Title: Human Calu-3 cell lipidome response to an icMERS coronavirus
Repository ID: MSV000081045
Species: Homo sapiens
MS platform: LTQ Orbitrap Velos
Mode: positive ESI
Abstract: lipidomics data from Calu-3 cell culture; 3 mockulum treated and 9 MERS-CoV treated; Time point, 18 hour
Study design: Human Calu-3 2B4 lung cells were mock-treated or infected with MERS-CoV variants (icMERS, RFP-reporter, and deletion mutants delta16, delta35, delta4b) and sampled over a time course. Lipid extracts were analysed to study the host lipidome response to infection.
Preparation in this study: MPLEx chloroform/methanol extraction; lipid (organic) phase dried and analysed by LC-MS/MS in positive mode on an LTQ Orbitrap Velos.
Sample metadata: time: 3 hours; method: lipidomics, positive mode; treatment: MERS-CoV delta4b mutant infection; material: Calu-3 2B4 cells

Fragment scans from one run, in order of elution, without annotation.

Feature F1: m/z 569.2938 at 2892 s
           mz    norm. int.
---------------------------
      345.043          1.05
      401.107         17.71
      457.169        100.00
      513.232         15.33

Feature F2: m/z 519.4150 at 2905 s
           mz    norm. int.
---------------------------
      263.313          8.96
      265.058          9.08
      417.357          7.21
      427.489          6.69
      431.651          8.04
      443.279          4.86
      445.191         10.85
      447.446          7.70
      459.478         15.87
      461.560         11.65
      474.398         10.79
      481.464          6.09
      483.789          5.67
      501.533        100.00
      502.540         26.79
      503.319          8.27
      510.422          6.41
      513.431          8.70

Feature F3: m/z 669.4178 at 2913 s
           mz    norm. int.
---------------------------
      257.090         12.71
      283.312         14.18
      329.110         20.51
      349.310         17.41
      365.374         12.77
      481.395         15.42
      533.842         17.90
      545.589         14.28
      571.627         16.65
      593.662         34.93
      595.901         23.50
      609.356         15.21
      611.462         95.72
      613.453         39.42
      624.592         22.43
      633.747         18.47
      651.636        100.00
      652.603         37.32

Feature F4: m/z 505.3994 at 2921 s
           mz    norm. int.
---------------------------
      109.134          4.03
      361.387          5.55
      407.397          4.21
      415.375          5.26
      417.105         11.33
      423.365          5.26
      431.407          3.66
      435.504          3.65
      437.483          4.08
      445.522          7.06
      447.468         13.65
      449.506         10.06
      459.491          7.57
      460.347          6.52
      475.487          4.22
      487.572        100.00
      488.464         19.31
      497.192         34.47

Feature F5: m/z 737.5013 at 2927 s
           mz    norm. int.
---------------------------
      184.107         22.51
      185.026         14.62
      298.763         11.58
      509.549          8.37
      535.650          8.53
      548.372         11.98
      549.610          8.56
      596.670        100.00
      639.574         92.82
      643.617         11.29
      663.599          9.80
      674.612         10.24
      677.380         28.81
      678.726         28.86
      679.673         25.39
      718.818         25.44
      719.706         55.52
      730.998         26.68

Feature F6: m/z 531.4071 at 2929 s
           mz    norm. int.
---------------------------
       97.057          1.65
      111.011          9.86
      122.959          1.70
      124.940          1.91
      167.023          3.90
      169.152          1.11
      185.038          3.17
      255.166          1.06
      273.102         43.26
      291.095         32.50
      345.178        100.00
      475.315          1.94
      513.357         58.11
      514.124          1.47

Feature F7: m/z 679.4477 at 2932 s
           mz    norm. int.
---------------------------
      125.000          2.04
      184.073        100.00
      185.077         14.61
      383.141          3.69
      429.864          1.03
      437.188          1.85
      439.203         28.47
      455.198         11.99
      493.250         12.99
      495.266         26.42
      511.261         96.97
      549.312          9.03
      551.332          5.86
      567.324         43.85
      605.375          5.54
      623.383          6.63
      661.441          1.57

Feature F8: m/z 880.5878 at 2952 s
           mz    norm. int.
---------------------------
      184.027          7.96
      286.967        100.00
      305.055          2.34
      435.383          2.72
      536.749          4.80
      537.640          2.03
      538.547          2.02
      597.367          6.29
      627.349          2.76
      639.618          3.57
      699.490          2.95
      701.004          2.43
      719.727          2.39
      783.047          3.43
      821.780         13.54
      853.581          2.09
      862.761         26.64
      863.700          7.35

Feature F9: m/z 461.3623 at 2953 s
           mz    norm. int.
---------------------------
       83.106          4.50
       85.043         29.39
       97.036          1.36
       99.044         32.28
      113.114          7.89
      141.052         66.60
      149.002          9.28
      155.070         63.33
      167.018          1.28
      289.064        100.00
      303.122         91.99
      307.155         27.49
      321.199         25.54
      443.498          2.22

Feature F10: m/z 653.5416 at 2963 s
           mz    norm. int.
---------------------------
      145.079         12.27
      159.022         12.15
      183.169         12.83
      197.100         13.88
      203.238         14.84
      267.269         12.71
      341.276         45.89
      342.378         58.76
      343.314         48.56
      368.299         18.28
      369.336         12.13
      371.337         21.78
      529.624         12.09
      595.533         15.92
      597.276        100.00
      598.360         21.13
      635.632         27.58
      636.556         16.20

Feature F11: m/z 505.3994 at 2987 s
           mz    norm. int.
---------------------------
      242.206          8.27
      251.240          7.80
      314.189          4.53
      343.139          3.66
      417.103          7.35
      418.163          3.89
      423.782          4.09
      431.413          5.97
      433.532         10.74
      435.326          5.48
      445.788          6.27
      447.389         13.64
      460.545          9.28
      477.711          5.75
      483.995          7.12
      487.511        100.00
      488.596         18.09
      497.086         15.51

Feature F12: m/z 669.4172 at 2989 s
           mz    norm. int.
---------------------------
      250.172         13.48
      255.049          6.77
      264.308         10.29
      295.195         14.77
      425.003          6.89
      477.565          9.25
      487.549          6.47
      488.508         21.72
      489.684         20.32
      506.825          7.26
      579.545          7.61
      611.490        100.00
      613.510          8.57
      625.744          6.54
      634.555          8.46
      637.674          6.12
      651.508         25.31
      652.456          9.66

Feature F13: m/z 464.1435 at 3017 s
           mz    norm. int.
---------------------------
       92.917          4.71
      149.045         26.61
      151.041          8.21
      153.050          4.66
      197.822          6.12
      271.781          5.04
      303.891          6.43
      317.064          5.33
      341.017         21.02
      342.018         16.37
      343.015        100.00
      359.030         10.94
      360.030          9.88
      361.027         75.63
      390.987          5.42
      431.086         25.32

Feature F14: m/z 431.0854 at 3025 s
           mz    norm. int.
---------------------------
      319.073          3.05
      320.942          5.81
      341.037         15.81
      342.041         13.06
      343.019        100.00
      344.066          5.47
      359.046          2.09
      360.024          2.47
      360.999         14.73
      413.433          2.06

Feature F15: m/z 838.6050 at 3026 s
           mz    norm. int.
---------------------------
      627.620         14.94
      639.765          1.96
      651.654          8.21
      652.666         16.36
      653.672        100.00
      654.676          1.37
      697.710          7.80
      779.364          1.33
      780.649          3.21
      820.806          2.43

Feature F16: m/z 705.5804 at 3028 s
           mz    norm. int.
---------------------------
      125.000          2.51
      184.073        100.00
      185.077         26.46
      186.078         11.76

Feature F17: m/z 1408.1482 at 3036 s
           mz    norm. int.
---------------------------
      367.150          1.47
      685.683          3.07
      686.679          3.03
      703.745        100.00
      704.652         96.58
      705.602         18.90
      717.655          3.74
      718.698          4.68
      807.750          1.27
      886.724         56.10
      887.694         82.86
      888.672         18.49

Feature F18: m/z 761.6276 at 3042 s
           mz    norm. int.
---------------------------
      184.015        100.00
      185.009         16.97
      281.066          4.05
      282.149          3.48
      283.027          3.54
      341.028          2.35
      430.209          3.56
      432.273          2.74
      497.503          2.70
      504.249          7.32
      505.293          7.66
      506.246          4.53
      507.371          2.61
      576.665         11.12
      663.681          2.28
      703.226          8.65
      743.851          5.56
      744.578          4.89

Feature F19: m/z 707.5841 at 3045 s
           mz    norm. int.
---------------------------
       98.984          1.30
      125.000          6.87
      127.004          1.55
      184.073        100.00
      185.077         26.76
      186.078         21.90
      187.082          5.55

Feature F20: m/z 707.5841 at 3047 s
           mz    norm. int.
---------------------------
      183.967        100.00
      184.976         53.08
      186.005         47.51
      187.014         11.57
      188.059          2.53
      583.551          2.50
      648.692          1.04
      687.675          2.22
      689.618         12.43
      690.693          1.06

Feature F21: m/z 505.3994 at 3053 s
           mz    norm. int.
---------------------------
      154.155          6.24
      207.195          6.13
      266.246          5.75
      267.284         15.32
      278.941          6.40
      363.934          6.69
      394.417          5.75
      421.449          8.39
      432.485         23.76
      433.434         10.11
      446.199          8.45
      449.386         19.49
      463.495          7.09
      469.345          9.58
      487.492        100.00
      488.541         84.08
      496.350          7.41
      497.152         41.25

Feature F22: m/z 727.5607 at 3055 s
           mz    norm. int.
---------------------------
      146.982          8.56
      522.514          1.82
      542.491          9.97
      543.495         24.44
      544.497         72.22
      666.482          1.04
      667.486         19.20
      668.490        100.00
      727.563         23.75

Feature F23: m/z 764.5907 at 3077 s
           mz    norm. int.
---------------------------
      183.985         10.25
      337.394          1.56
      577.577          2.86
      578.609          2.93
      579.580         17.87
      623.593        100.00
      666.508          7.47
      705.589          2.33
      706.602         62.26

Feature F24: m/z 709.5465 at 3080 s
           mz    norm. int.
---------------------------
      125.000          2.78
      184.073        100.00
      185.077         36.72
      186.078         28.74
      187.082          3.78

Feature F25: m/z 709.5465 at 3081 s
           mz    norm. int.
---------------------------
      184.004        100.00
      185.013         36.13
      185.997         25.10
      187.008          2.42

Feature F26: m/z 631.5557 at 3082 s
           mz    norm. int.
---------------------------
      145.041         10.31
      163.081         17.53
      175.201         11.00
      189.151          9.97
      267.291         16.93
      268.266         12.95
      272.260         14.17
      289.332         20.03
      290.258         20.24
      327.399          8.97
      328.364         11.02
      341.367          9.77
      345.336         64.48
      346.337        100.00
      347.410         25.56
      556.623         16.02
      557.708          8.66
      613.747          9.58

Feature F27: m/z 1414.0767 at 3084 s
           mz    norm. int.
---------------------------
      706.661         96.92
      707.574        100.00
      708.524         17.52
      720.596         13.04
      721.602         16.48
      722.588          2.43
      791.608          1.15
      792.688          1.53
      889.607          5.00
      890.636          7.04
      891.715          1.65
     1353.986          4.26
     1355.096          1.89

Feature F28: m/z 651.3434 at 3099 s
           mz    norm. int.
---------------------------
      137.183          1.53
      151.107          2.16
      165.063          1.03
      169.040          1.11
      173.128          1.12
      181.188          1.52
      183.177          1.10
      185.142          1.12
      221.227          1.04
      295.286         94.24
      322.058         49.22
      325.367          1.14
      367.397          1.93
      594.919          1.31
      631.702          2.09
      632.461          3.28
      633.725         30.76
      634.402        100.00

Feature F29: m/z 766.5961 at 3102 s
           mz    norm. int.
---------------------------
       95.085          1.82
      119.086          1.62
      121.101          1.74
      146.982          9.88
      184.074        100.00
      185.077          5.80
      186.078          1.83
      201.165          1.42
      339.290          7.37
      340.293         11.22
      341.296          5.57
      561.487          4.78
      583.471         15.25
      623.505          3.14
      624.506          5.55
      625.511         45.07
      668.460          2.04
      707.462          7.34

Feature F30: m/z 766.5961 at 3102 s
           mz    norm. int.
---------------------------
      183.959          7.14
      583.499          2.59
      623.558          8.51
      624.668         13.92
      625.543        100.00
      626.485          1.80
      668.522          1.74
      707.497         20.06
      708.565          8.51
      748.582          1.63
      766.600          1.45

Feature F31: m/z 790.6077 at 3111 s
           mz    norm. int.
---------------------------
      183.978         24.56
      591.660          1.65
      603.609          5.51
      604.605          8.83
      605.592         77.05
      649.584         25.17
      692.495         10.14
      730.489          3.75
      731.624          7.97
      732.612        100.00
      733.383          1.93
      747.613          1.16
      772.671          5.42

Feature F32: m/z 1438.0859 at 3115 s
           mz    norm. int.
---------------------------
      706.567         93.80
      707.721          1.06
      720.568         13.78
      732.594        100.00
      733.720          1.65
      746.608         15.03
      791.730          1.32
      817.661          1.13
      889.606          5.60
      915.772          6.07
      916.695          1.06
      917.674          1.35
     1379.002          5.63

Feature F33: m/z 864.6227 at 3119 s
           mz    norm. int.
---------------------------
      522.613          3.96
      540.541        100.00
      541.413          1.38
      653.561          9.09
      679.660         10.53
      702.649         14.51
      754.434          1.26
      763.638          1.26
      806.607         23.40
      846.678          2.67

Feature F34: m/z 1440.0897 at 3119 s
           mz    norm. int.
---------------------------
      706.593         81.20
      707.600         83.54
      708.576         16.20
      720.614         11.86
      721.607         14.61
      722.731          2.50
      732.588         86.18
      733.590        100.00
      734.604         19.01
      746.589         11.83
      747.622         15.06
      748.663          2.16
      889.503          4.97
      890.581          5.63
      915.681          4.52
      916.692          5.05
     1380.061          6.84
     1381.106          3.17

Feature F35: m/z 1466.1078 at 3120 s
           mz    norm. int.
---------------------------
      732.597         71.78
      733.602        100.00
      734.596         35.86
      746.601          9.05
      747.638         14.14
      748.586          6.67
      817.774          1.24
      915.762          4.70
      916.765          4.78
      917.745          3.32
     1406.196          1.86
     1407.201          4.25

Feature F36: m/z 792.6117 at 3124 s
           mz    norm. int.
---------------------------
      120.986          1.43
      124.999          1.40
      146.982         16.32
      184.073        100.00
      185.078          4.91
      186.078          2.99
      195.815          1.20
      210.846          1.66
      254.896          1.32
      439.135          1.40
      506.491          1.19
      571.459          1.86
      581.597          1.31
      587.503          7.23
      607.557          3.10
      609.484         27.81
      694.483          2.82
      733.478         18.01

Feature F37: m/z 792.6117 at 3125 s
           mz    norm. int.
---------------------------
      184.030          8.06
      593.686          2.51
      605.692          2.79
      606.630          1.28
      607.691          8.93
      609.609         10.28
      610.632          2.62
      651.656          5.04
      694.513          1.39
      732.452          1.44
      733.544         61.77
      734.598        100.00
      735.310          1.26
      754.587          5.45
      755.663          3.47
      756.626          1.09
      774.712          2.40

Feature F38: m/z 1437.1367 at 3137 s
           mz    norm. int.
---------------------------
      703.728          1.54
      705.645         64.60
      719.699          4.21
      732.651         98.83
      733.649          3.57
      746.747          9.77
      835.775          1.41
      856.671          1.60
      888.698          2.40
      915.675        100.00
      916.704          4.02
     1378.282          1.15

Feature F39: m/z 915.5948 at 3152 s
           mz    norm. int.
---------------------------
       95.085          4.62
      104.107          5.80
      131.086          4.93
      184.073        100.00
      189.165          4.26
      201.163          3.92
      203.179          4.91
      217.195          4.85
      297.258         18.18
      315.268         29.44
      331.263          4.15
      333.279          4.52
      341.306         42.29
      371.294         56.05
      389.306          6.41
      655.566         38.70
      732.552          4.31
      915.589          3.39

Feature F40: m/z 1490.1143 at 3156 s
           mz    norm. int.
---------------------------
      732.654         87.30
      746.676         12.51
      758.655        100.00
      772.681         14.10
      817.822          1.02
      915.706          5.18
      941.701          5.81
     1431.153          5.34

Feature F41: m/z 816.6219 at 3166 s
           mz    norm. int.
---------------------------
      184.016         23.88
      504.999          1.55
      605.625          5.34
      606.924          1.74
      617.724          2.52
      629.674         20.86
      630.726         18.01
      631.654        100.00
      632.390          2.84
      633.636          1.88
      675.681          8.14
      718.552         10.17
      756.643          1.91
      757.692         12.20
      758.718         25.02
      798.957          2.45
      799.741         12.90
      805.391          3.13

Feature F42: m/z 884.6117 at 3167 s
           mz    norm. int.
---------------------------
      183.995         13.00
      476.336         10.94
      504.445         25.54
      561.441         12.41
      592.542         16.28
      605.618         26.15
      628.305         21.08
      629.979         24.68
      630.613         16.48
      690.602         13.76
      725.770         11.41
      784.934         13.56
      806.844         13.17
      824.688        100.00
      825.705         35.03
      866.583         39.21
      875.896         20.97
      884.606         58.98

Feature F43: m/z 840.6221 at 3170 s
           mz    norm. int.
---------------------------
      184.042          1.12
      629.689          7.01
      641.664          4.47
      653.721          8.13
      654.721         17.33
      655.679        100.00
      656.536          3.12
      699.598          7.48
      742.711          3.16
      781.351          2.42
      782.663         54.30
      822.777          2.76
      823.766          1.98

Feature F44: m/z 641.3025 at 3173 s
           mz    norm. int.
---------------------------
      249.282          4.55
      266.080          1.30
      267.246         54.69
      340.018         24.26
      622.235          2.40
      624.219        100.00

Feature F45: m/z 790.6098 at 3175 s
           mz    norm. int.
---------------------------
      184.001         66.36
      506.375          1.82
      524.393          7.68
      526.372          1.34
      591.650         20.94
      603.705          2.80
      604.649          6.83
      605.647         60.25
      610.830          1.12
      648.667          1.34
      649.628         16.78
      662.218          1.10
      692.569         13.16
      730.541         10.80
      731.720          6.95
      732.673        100.00
      772.704          2.20

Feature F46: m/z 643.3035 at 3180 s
           mz    norm. int.
---------------------------
      136.980          2.23
      154.090          1.11
      249.284          1.64
      267.193         37.60
      268.222         13.17
      269.214         14.40
      340.075          6.37
      341.145          3.96
      342.084         17.80
      359.314          1.49
      539.647          1.07
      587.731          2.06
      624.287          3.91
      625.661         22.50
      626.287        100.00

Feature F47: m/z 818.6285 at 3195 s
           mz    norm. int.
---------------------------
      184.026         63.57
      605.707         25.02
      606.769         19.41
      607.634         57.18
      619.901         11.19
      631.760          6.39
      633.763        100.00
      635.582         17.44
      649.662         26.66
      677.734         15.00
      720.649         71.14
      758.654          9.24
      759.632         82.47
      760.685         75.83
      780.820          7.67
      781.671         15.32
      800.753         21.12
      801.884          7.43

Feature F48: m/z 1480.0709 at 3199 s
           mz    norm. int.
---------------------------
      720.703         24.60
      721.624         89.79
      722.683        100.00
      723.794         21.17
      734.831         11.96
      735.867         15.00
      736.776          8.52
      737.772          7.94
      747.831          5.63
      758.698         29.00
      759.733         64.45
      760.741         91.60
      761.788         33.25
      773.763         21.45
      774.794         20.34
      775.733          5.00
      904.750          4.93
     1422.063         16.42

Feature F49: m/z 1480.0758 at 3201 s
           mz    norm. int.
---------------------------
      720.669         54.15
      721.690         68.80
      722.730         31.32
      734.882          8.31
      735.773         16.74
      747.781          4.38
      758.684         62.65
      759.676        100.00
      760.713         50.05
      772.739          6.49
      773.746         11.73
      774.642          9.44
      904.900          4.68
      905.851          4.18
      941.853          6.96
      942.809          5.29
     1420.066          3.68
     1421.246         11.84

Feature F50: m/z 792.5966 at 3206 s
           mz    norm. int.
---------------------------
      183.966         39.06
      605.631          4.42
      606.624          7.40
      607.616         33.01
      649.607          8.95
      650.650         42.33
      651.585        100.00

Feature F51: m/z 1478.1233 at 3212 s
           mz    norm. int.
---------------------------
      720.645         78.52
      721.674         62.55
      732.649          1.82
      733.649          2.38
      734.676         11.44
      735.746         10.12
      747.668          2.26
      758.654        100.00
      759.677         83.15
      772.663         11.69
      773.682         13.66
      805.847          2.01
      844.823          2.46
      903.678          4.54
      904.756          4.23
      941.887          5.32
      942.816          5.60
     1420.199          9.05

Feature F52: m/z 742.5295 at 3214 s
           mz    norm. int.
---------------------------
       95.085          3.23
      109.101          2.24
      125.000          2.22
      146.982         23.10
      184.073        100.00
      203.180          2.81
      204.183          2.40
      239.237          2.07
      313.274         11.50
      314.277         13.88
      315.280          7.17
      537.488         13.57
      559.470         14.86
      599.504          2.67
      600.507          3.49
      601.511         33.25
      683.463          6.00
      742.534          2.25

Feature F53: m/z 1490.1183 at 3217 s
           mz    norm. int.
---------------------------
      706.712          1.68
      720.733          1.01
      732.647         96.24
      746.671         13.53
      758.684        100.00
      759.684          1.39
      772.676         14.42
      784.709          2.70
      843.825          1.60
      915.715          4.59
      941.728          5.50
     1431.245          7.01

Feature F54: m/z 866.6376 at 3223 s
           mz    norm. int.
---------------------------
      584.287          4.18
      635.287          5.27
      655.681          5.98
      656.707         14.76
      661.775          4.15
      668.763          5.50
      682.616         38.82
      684.477          6.02
      685.626          5.70
      713.298          5.16
      726.403          7.42
      770.720          8.36
      781.695          5.31
      807.830          7.04
      808.632         20.83
      809.695        100.00
      849.693          5.25
      850.775          7.55

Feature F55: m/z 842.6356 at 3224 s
           mz    norm. int.
---------------------------
      183.987         26.76
      305.988          1.04
      478.394          1.67
      503.560          1.18
      631.753          1.02
      643.641          2.69
      655.776         12.51
      656.718         23.91
      657.678        100.00
      659.705          1.07
      744.739          2.15
      782.548          4.79
      783.729          9.72
      784.737         21.01
      794.742          1.12
      808.788          1.08
      824.691          4.20

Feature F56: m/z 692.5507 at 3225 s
           mz    norm. int.
---------------------------
      183.993        100.00
      184.962         27.34
      185.968         11.32
      252.274          1.31
      450.406          1.69
      451.370          3.58
      452.329          2.23
      481.338          1.19
      482.440          1.46
      551.513          2.17

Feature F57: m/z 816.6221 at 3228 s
           mz    norm. int.
---------------------------
      109.101          3.63
      116.996          2.46
      125.001          3.49
      133.871          1.99
      146.123          2.02
      180.159          2.33
      184.073        100.00
      186.813          2.31
      266.766          2.33
      419.743          2.00
      448.877          2.61
      605.550          9.67
      631.565         16.94
      718.484         10.13
      734.471          2.49

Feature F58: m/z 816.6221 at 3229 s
           mz    norm. int.
---------------------------
      184.055          4.71
      605.661         23.77
      617.624          2.56
      629.699          4.13
      630.667          6.16
      631.628        100.00
      675.558         14.11
      718.521          8.39
      756.581          1.42
      757.567          8.58
      758.736         11.37
      798.755          1.37
      799.712          2.28

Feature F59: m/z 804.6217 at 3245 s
           mz    norm. int.
---------------------------
      184.002          1.88
      605.641        100.00
      619.639          1.19
      621.545          3.67
      649.607         21.68
      744.487          1.62
      745.571         20.63
      746.634         28.49
      761.492          1.93

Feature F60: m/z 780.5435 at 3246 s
           mz    norm. int.
---------------------------
      125.000          3.22
      146.982         31.18
      184.073        100.00
      465.238          1.60
      575.504         15.08
      597.485         26.22
      721.478          5.00
